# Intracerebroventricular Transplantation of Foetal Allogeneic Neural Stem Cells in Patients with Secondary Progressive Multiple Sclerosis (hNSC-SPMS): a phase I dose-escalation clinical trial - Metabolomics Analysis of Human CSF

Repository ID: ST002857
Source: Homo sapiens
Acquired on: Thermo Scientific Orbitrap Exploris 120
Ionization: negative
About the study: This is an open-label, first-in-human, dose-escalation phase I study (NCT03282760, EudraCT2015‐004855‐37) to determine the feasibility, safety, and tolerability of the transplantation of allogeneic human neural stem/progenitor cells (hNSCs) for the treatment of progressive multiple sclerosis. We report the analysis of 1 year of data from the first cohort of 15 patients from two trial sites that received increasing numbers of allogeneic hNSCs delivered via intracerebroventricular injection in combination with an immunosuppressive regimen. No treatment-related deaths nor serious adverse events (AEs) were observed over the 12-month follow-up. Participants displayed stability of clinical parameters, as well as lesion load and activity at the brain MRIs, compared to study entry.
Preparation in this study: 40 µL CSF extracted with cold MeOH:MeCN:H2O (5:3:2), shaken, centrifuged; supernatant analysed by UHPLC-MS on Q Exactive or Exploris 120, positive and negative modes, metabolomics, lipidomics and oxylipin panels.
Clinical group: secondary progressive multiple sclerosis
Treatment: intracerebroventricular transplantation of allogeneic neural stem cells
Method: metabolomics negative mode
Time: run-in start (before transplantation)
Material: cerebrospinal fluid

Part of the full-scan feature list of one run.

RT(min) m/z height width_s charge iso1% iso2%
0.78 183.0137 1.2e5 3 - - -
0.78 618.9509 1.1e6 5 - - -
0.78 558.9612 5.2e5 5 - - -
0.78 683.9136 4.3e5 3 - - -
0.78 647.9440 4.1e5 5 - - -
0.78 528.9324 4.0e5 5 - - -
0.78 696.9323 4.0e5 6 - - -
0.78 688.9452 3.5e5 6 - - -
0.78 655.9584 3.1e5 6 - - -
0.78 659.9244 3.0e5 5 - - -
0.78 806.9182 2.9e5 6 - - -
0.78 856.9447 2.8e5 6 - - -
0.78 483.9658 2.7e5 6 - - -
0.78 644.9290 2.6e5 6 - - -
0.78 782.9289 2.5e5 6 - - -
0.78 505.4728 1.9e5 6 - - -
0.78 790.9429 1.9e5 2 - - -
0.78 517.4533 1.7e5 4 - - -
0.78 758.9084 1.7e5 4 - - -
0.78 464.9592 1.6e5 6 - - -
0.78 486.0066 1.6e5 6 - - -
0.78 810.8834 4.8e5 5 - - -
0.78 667.9398 3.7e5 4 - - -
0.78 626.9377 3.7e5 5 - - -
0.78 663.9177 3.5e5 4 - - -
0.78 741.9276 2.9e5 5 - - -
0.78 802.8965 2.9e5 6 - - -
0.78 693.4402 2.9e5 5 2 129 -
0.78 529.9401 2.4e5 2 - - -
0.78 779.9143 2.2e5 4 - - -
0.78 509.9437 2.1e5 4 - - -
0.78 880.9053 2.1e5 4 - - -
0.78 611.4372 2.0e5 3 - - -
0.78 768.8730 1.8e5 4 - - -
0.78 787.4240 1.6e5 4 - - -
0.78 742.4571 1.6e5 4 - - -
0.78 753.9078 1.4e5 2 - - -
0.78 695.8946 1.3e5 3 - - -
0.78 397.9750 1.2e5 3 - - -
0.79 798.9025 3.2e5 3 - - -
0.79 652.4386 3.1e5 5 1 49 -
0.79 884.8989 3.0e5 6 - - -
0.79 573.9557 2.5e5 6 - - -
0.79 876.9127 2.4e5 4 - - -
0.79 794.9094 2.3e5 5 - - -
0.79 734.9194 2.0e5 2 - - -
0.79 897.9459 1.8e5 4 - - -
0.79 974.8883 1.7e5 5 - - -
0.79 888.8918 1.7e5 2 - - -
0.79 847.8926 1.4e5 3 - - -
0.79 700.9541 6.0e5 6 - - -
0.79 774.9413 5.0e5 6 - - -
0.79 620.9679 4.7e5 6 - - -
0.79 892.8865 4.6e5 4 - - -
0.79 630.9320 4.4e5 5 - - -
0.79 606.9420 4.4e5 5 - - -
0.79 589.9303 4.2e5 3 - - -
0.79 630.9597 4.1e5 7 - - -
0.79 614.9582 4.0e5 5 - - -
0.79 611.9431 3.8e5 5 - - -
0.79 578.4512 3.1e5 5 - - -
0.79 761.9232 2.9e5 4 - - -
0.79 705.9250 2.8e5 6 - - -
0.79 619.4527 2.7e5 6 - - -
0.79 770.9763 2.1e5 5 - - -
0.79 818.8707 1.9e5 2 - - -
0.79 630.9035 1.9e5 3 - - -
0.79 851.8843 1.6e5 4 - - -
0.79 966.9019 1.5e5 3 - - -
0.79 811.9493 1.5e5 1 - - -
0.79 843.9271 1.2e5 2 - - -
0.79 713.9126 1.1e5 3 - - -
0.80 639.9565 1.2e6 6 - - -
0.80 403.0001 1.1e6 8 - - -
0.80 622.9160 7.8e5 6 - - -
0.80 745.9205 5.4e5 5 1 51 -
0.80 599.9614 5.3e5 6 - - -
0.80 652.9446 4.5e5 6 - - -
0.80 794.9378 4.0e5 5 - - -
0.80 681.4595 3.8e5 6 - - -
0.80 451.9833 2.9e5 5 - - -
0.80 782.9572 2.9e5 6 - - -
0.80 757.9009 2.7e5 5 - - -
0.80 595.4631 2.6e5 4 - - -
0.80 675.8985 2.5e5 5 - - -
0.80 823.9311 2.4e5 5 - - -
0.80 738.9138 1.9e5 6 - - -
0.80 638.9194 1.7e5 3 - - -
0.80 932.8786 1.5e5 3 - - -
0.80 693.9182 1.4e5 2 - - -
0.80 908.8599 1.2e5 2 - - -
0.80 912.9513 1.1e5 2 - - -
0.80 590.9676 8.1e5 7 - - -
0.80 839.9040 3.0e5 5 - - -
0.80 767.9336 2.9e5 6 - - -
0.80 642.9122 2.5e5 5 - - -
0.80 497.9635 2.1e5 5 - - -
0.80 818.9271 2.1e5 5 - - -
0.80 227.1013 2.1e5 6 - - -
0.80 717.9068 1.6e5 2 - - -
0.80 113.9935 1.2e5 4 - - -
0.81 577.9208 2.1e5 2 - - -
0.81 624.9316 2.0e5 4 - - -
0.81 255.1075 1.5e5 3 - - -
0.81 570.4355 1.5e5 2 - - -
0.81 608.9006 1.1e5 2 - - -
0.81 185.0431 1.0e5 2 - - -
0.81 508.9644 6.4e5 7 - - -
0.81 614.9291 3.2e5 5 - - -
0.81 654.9211 2.1e5 7 - - -
0.81 581.9143 2.1e5 5 - - -
0.81 656.9102 1.8e5 6 - - -
0.81 494.9488 1.6e5 5 - - -
0.81 601.9109 1.5e5 1 - - -
0.81 834.8438 1.4e5 2 - - -
0.81 412.9456 1.4e5 1 - - -
0.81 147.9589 1.3e5 53 - - -
0.81 177.0405 1.0e5 2 - - -
0.81 129.0056 9.9e4 1 - - -
0.82 434.9486 1.2e6 6 1 10 -
0.82 156.9909 6.7e5 9 - - -
0.82 556.9441 6.6e5 7 - - -
0.82 426.9613 6.1e5 7 - - -
0.82 540.9128 6.1e5 2 - - -
0.82 728.8803 2.9e5 5 1 44 -
0.82 502.9361 2.5e5 5 - - -
0.82 720.8929 2.4e5 5 - - -
0.82 691.9013 2.2e5 2 - - -
0.82 638.8903 1.8e5 2 - - -
0.82 521.9242 1.6e5 1 - - -
0.82 196.9834 1.5e5 4 - - -
0.82 487.9306 1.5e5 2 - - -
0.82 507.9269 1.4e5 2 - - -
0.82 93.0207 1.4e5 7 - - -
0.82 634.8965 1.4e5 1 - - -
0.82 706.9345 1.4e5 2 - - -
0.82 556.9154 1.3e5 2 - - -
0.82 536.9194 1.3e5 2 - - -
0.82 534.9412 1.2e5 1 - - -
0.82 744.8544 1.1e5 1 - - -
0.82 238.9940 8.5e4 1 - - -
0.82 232.9655 8.1e5 8 - - -
0.82 314.9686 6.5e5 8 - - -
0.82 262.9551 5.6e5 3 - - -
0.82 344.9582 4.8e5 6 - - -
0.82 466.9538 4.5e5 6 - - -
0.82 646.8774 4.0e5 2 - - -
0.82 354.9611 3.8e5 8 - - -
0.82 384.9507 3.8e5 2 - - -
0.82 532.9257 3.3e5 2 - - -
0.82 572.9181 2.7e5 2 - - -
0.82 450.9226 2.7e5 2 - - -
0.82 580.9054 2.5e5 6 - - -
0.82 94.9806 2.0e5 11 - - -
0.82 102.9568 1.8e5 2 - - -
0.82 686.8695 1.7e5 3 - - -
0.82 752.8412 1.7e5 1 - - -
0.82 112.9880 1.6e5 2 - - -
0.82 702.8435 1.2e5 1 - - -
0.82 330.9427 1.1e5 1 - - -
0.82 111.0088 1.1e5 1 - - -
0.82 596.8793 1.1e5 2 - - -
0.82 142.9752 9.0e4 2 - - -
0.83 474.9411 6.2e5 3 - - -
0.83 208.9859 4.5e5 1 - - -
0.83 564.8742 3.9e5 2 - - -
0.83 302.9477 3.7e5 2 - - -
0.83 215.0328 3.5e5 2 - - -
0.83 420.9329 2.3e5 2 - - -
0.83 604.8666 2.3e5 2 - - -
0.83 490.9150 2.0e5 2 - - -
0.83 191.0197 1.5e5 8 - - -
0.83 386.9427 1.4e5 2 - - -
0.83 526.8973 1.2e5 2 - - -
0.83 800.7639 1.2e5 1 - - -
0.83 145.0982 1.1e5 2 - - -
0.83 518.9097 8.3e4 1 - - -
0.83 792.7762 7.4e4 2 - - -
0.83 288.9320 6.3e4 2 - - -
0.83 352.9454 1.2e6 3 1 8 -
0.83 392.9380 7.9e5 2 - - -
0.83 226.9964 6.2e5 2 - - -
0.83 458.9099 5.9e5 2 - - -
0.83 220.9446 3.8e5 4 - - -
0.83 498.9023 3.7e5 2 - - -
0.83 272.9581 3.4e5 3 - - -
0.83 588.8354 3.0e5 2 - - -
0.83 522.8636 2.7e5 2 - - -
0.83 338.9297 2.4e5 3 - - -
0.83 408.9119 2.1e5 2 - - -
0.83 556.8868 2.0e5 2 - - -
0.83 670.8385 2.0e5 2 - - -
0.83 228.9935 1.9e5 3 - - -
0.83 628.8278 1.9e5 2 - - -
0.83 460.9255 1.9e5 2 - - -
0.83 344.9323 1.6e5 3 - - -
0.83 546.8246 1.6e5 2 - - -
0.83 580.8481 1.5e5 2 - - -
0.83 694.7992 1.4e5 1 - - -
0.83 734.7924 1.2e5 1 - - -
0.83 710.8307 1.2e5 2 - - -
0.83 326.9663 1.2e5 2 - - -
0.83 604.8093 1.2e5 2 - - -
0.83 410.9039 1.1e5 2 - - -
0.83 248.9394 1.1e5 2 - - -
0.83 498.8450 1.1e5 2 - - -
0.83 144.9754 1.0e5 4 - - -
0.83 444.8943 1.0e5 2 - - -
0.83 538.8376 1.0e5 2 - - -
0.83 644.8024 1.0e5 1 - - -
0.83 776.8028 1.0e5 2 - - -
0.83 426.9355 9.8e4 2 - - -
0.83 620.8405 9.3e4 1 - - -
0.83 734.7347 9.3e4 2 - - -
0.83 750.7661 9.0e4 2 - - -
0.83 408.8832 8.3e4 1 - - -
0.83 686.8123 8.0e4 2 - - -
0.83 710.7732 7.8e4 2 - - -
0.83 362.8910 7.5e4 2 - - -
0.83 840.7568 7.5e4 1 - - -
0.83 484.8865 6.6e4 2 - - -
0.83 402.8835 6.5e4 2 - - -
0.83 310.9350 1.2e6 2 1 4 -
0.83 376.9067 7.2e5 2 - - -
0.83 416.8992 4.9e5 2 - - -
0.83 244.9631 4.6e5 3 - - -
0.83 334.8962 4.0e5 2 - - -
0.83 482.8710 3.7e5 2 - - -
0.83 286.9164 3.2e5 4 - - -
0.83 268.9244 3.0e5 2 - - -
0.83 368.9194 2.9e5 3 - - -
0.83 190.9550 2.8e5 3 - - -
0.83 173.1044 2.8e5 5 - - -
0.83 612.7964 2.6e5 2 - - -
0.83 294.9036 2.2e5 3 - - -
0.83 392.8806 1.9e5 2 - - -
0.83 378.9223 1.7e5 2 - - -
0.83 474.8837 1.7e5 2 - - -
0.83 506.8322 1.6e5 2 - - -
0.83 256.9268 1.5e5 3 - - -
0.83 514.8762 1.4e5 2 - - -
0.83 718.7611 1.4e5 1 - - -
0.83 432.8732 1.4e5 2 - - -
0.83 178.9340 1.3e5 4 - - -
0.83 138.9989 1.1e5 4 - - -
0.83 652.7891 1.1e5 2 - - -
0.83 628.7708 9.6e4 2 - - -
0.83 450.8967 9.0e4 2 - - -
0.83 296.9193 9.0e4 2 - - -
0.83 758.7531 8.7e4 1 - - -
0.83 416.8419 8.6e4 2 - - -
0.83 306.9370 8.6e4 2 - - -
0.83 492.9068 7.6e4 2 - - -
0.83 230.9476 6.2e4 2 - - -
0.84 162.9601 1.2e6 3 - - -
0.84 228.9318 8.6e5 3 - - -
0.84 100.9856 5.9e5 10 - - -
0.84 164.9781 4.1e5 8 - - -
0.84 400.8678 3.3e5 2 - - -
0.84 440.8603 1.4e5 2 - - -
0.84 224.9338 1.2e5 4 - - -
0.84 350.8700 9.5e4 2 - - -
0.84 129.0194 9.1e4 6 - - -
0.84 176.9837 7.6e4 3 - - -
0.84 135.0299 6.8e4 3 - - -
0.84 522.8062 6.6e4 2 - - -
0.84 516.8685 6.3e4 2 - - -
0.84 182.9887 6.3e5 10 - - -
0.84 188.9393 4.0e5 4 - - -
0.84 326.9089 2.0e5 3 - - -
0.84 244.9058 1.9e5 3 - - -
0.84 140.9782 1.5e5 3 - - -
0.84 206.9499 1.4e5 3 - - -
0.84 312.9142 8.7e4 2 - - -
0.84 434.8650 7.2e4 3 - - -
0.85 222.9368 3.7e5 4 - - -
0.85 262.9293 2.5e5 3 - - -
0.85 180.9262 2.3e5 4 - - -
0.85 122.9676 2.3e5 4 - - -
0.85 304.9400 1.9e5 4 - - -
0.85 328.9012 1.6e5 3 - - -
0.85 246.8979 1.0e5 3 - - -
0.85 166.9574 8.7e4 4 - - -
0.85 264.9263 8.7e4 4 - - -
0.85 184.9680 8.4e4 3 - - -
0.85 220.9187 8.0e4 3 - - -
0.85 346.9292 6.6e4 2 - - -
0.85 368.8935 9.9e4 3 - - -
0.85 156.9650 9.2e4 5 - - -
0.85 180.9521 7.7e4 5 - - -
0.86 74.9619 1.8e5 7 - - -
0.87 160.0377 9.7e4 9 - - -
0.87 290.9451 7.2e4 6 - - -
0.88 96.9697 1.8e5 40 - - -
0.89 180.0666 1.0e6 1 1 9 -
0.89 151.0262 3.0e5 1 - - -
0.89 262.0697 1.4e5 1 - - -
0.89 202.0486 8.3e4 1 - - -
0.89 129.0306 8.0e4 2 - - -
0.90 135.0313 1.8e5 1 - - -
0.90 131.0714 9.8e4 2 - - -
0.90 115.0765 9.3e4 27 - - -
0.90 243.0622 4.9e5 1 1 10 -
0.90 115.0401 1.7e5 14 - - -
0.90 279.0390 1.3e5 1 - - -
0.90 101.0608 1.0e5 70 - - -
0.91 134.8947 4.6e5 16 - - -
0.91 212.0904 1.8e5 2 - - -
0.91 241.0121 1.2e5 2 - - -
0.91 170.0799 9.8e4 2 - - -
0.91 188.0460 6.1e4 2 - - -
0.93 194.9059 3.5e5 10 - - -
0.93 93.0207 1.2e5 3 - - -
0.94 136.8917 1.3e5 14 - - -
0.94 195.9058 6.4e4 9 - - -
0.95 203.0230 1.2e5 3 - - -
0.96 192.9652 8.1e4 23 - - -
0.96 193.9631 1.3e5 25 - - -
0.98 121.0296 7.2e4 29 - - -
1.01 93.0207 1.3e5 5 - - -
1.01 174.9925 2.0e5 15 - - -
1.01 177.9682 1.1e5 8 - - -
1.04 267.0735 6.3e4 2 - - -
1.04 117.9287 1.3e5 16 - - -
1.06 202.9874 1.7e5 7 - - -
1.07 129.0558 3.0e5 9 1 7 -
1.08 96.9601 2.0e5 37 - - -
1.08 98.0248 1.9e5 4 - - -
1.08 109.0408 7.9e4 21 - - -
1.10 92.9280 1.3e5 19 - - -
1.10 94.9251 9.0e4 30 - - -
1.11 177.9682 1.7e5 6 - - -
1.12 83.0251 5.1e5 53 - - -
1.13 93.0207 1.2e5 7 - - -
1.15 92.9280 1.2e5 1 - - -
1.17 93.0207 1.2e5 4 - - -
1.18 98.0248 2.0e5 9 - - -
1.18 68.0142 1.6e5 45 - - -
1.20 126.9051 8.0e4 24 - - -
1.21 164.0718 5.4e5 14 1 12 -
1.22 92.9281 1.2e5 33 - - -
1.23 113.0357 8.0e4 58 - - -
1.23 117.0194 6.4e4 58 - - -
1.24 93.0207 1.1e5 4 - - -
1.24 189.0074 1.5e5 4 1 10 -
1.25 99.0200 6.6e4 62 - - -
1.26 98.0248 1.9e5 2 - - -
1.26 109.0408 7.6e4 9 - - -
1.27 176.9811 9.0e4 35 - - -
1.28 172.9942 1.2e5 3 - - -
1.30 116.9725 1.5e5 14 - - -
1.31 98.0248 2.1e5 5 - - -
1.31 117.0044 6.3e4 22 - - -
1.31 170.8333 1.3e5 17 - - -
1.32 189.0074 1.9e5 2 - - -
1.32 301.0267 1.4e5 33 - - -
1.32 204.0264 6.5e4 37 - - -
1.32 124.0404 6.1e4 16 - - -
1.33 159.0150 3.9e5 31 - - -
1.33 184.0102 6.8e4 22 - - -
1.34 93.0207 1.2e5 4 - - -
1.35 203.0295 1.4e5 37 - - -
1.35 335.9748 8.9e4 36 - - -
1.37 343.0371 9.8e4 27 - - -
1.37 236.9923 2.4e5 35 - - -
1.38 98.0248 2.0e5 2 - - -
1.38 115.0513 1.2e5 61 - - -
1.38 172.9942 1.3e5 7 - - -
1.39 157.0871 1.1e5 35 - - -
1.39 121.0296 6.1e4 6 - - -
1.39 203.0231 9.1e5 37 - - -
1.41 98.0248 2.3e5 4 1 4 -
1.41 189.0075 2.0e5 9 - - -
1.41 312.8229 7.3e4 59 - - -
1.42 85.0044 6.7e4 46 - - -
1.42 157.0871 9.8e4 6 - - -
1.42 222.9767 6.4e4 29 - - -
1.42 86.0248 1.2e5 56 - - -
1.43 117.9287 1.7e5 21 1 9 -
1.44 121.0296 6.7e4 3 - - -
1.44 74.0248 2.5e5 69 - - -
1.44 93.0207 1.1e5 8 - - -
1.46 115.0765 9.8e4 12 - - -
1.46 98.0248 2.2e5 1 - - -
1.47 117.9287 1.6e5 4 - - -
1.48 334.9770 6.4e4 36 - - -
1.50 98.0248 2.2e5 3 - - -
1.50 177.9682 2.0e5 7 - - -
1.53 97.0408 8.6e4 5 - - -
1.55 98.0248 2.1e5 3 - - -
1.58 91.0221 1.4e5 9 - - -
1.59 98.0248 1.9e5 3 - - -
1.59 121.0296 6.8e4 16 - - -
1.61 174.9925 2.3e5 27 - - -
1.61 168.8363 8.3e4 33 - - -
1.62 170.8333 1.3e5 16 - - -
1.62 235.9794 7.0e4 2 - - -
1.64 172.8301 7.3e4 33 - - -
1.64 116.9725 1.4e5 14 - - -
1.64 177.9682 2.2e5 9 - - -
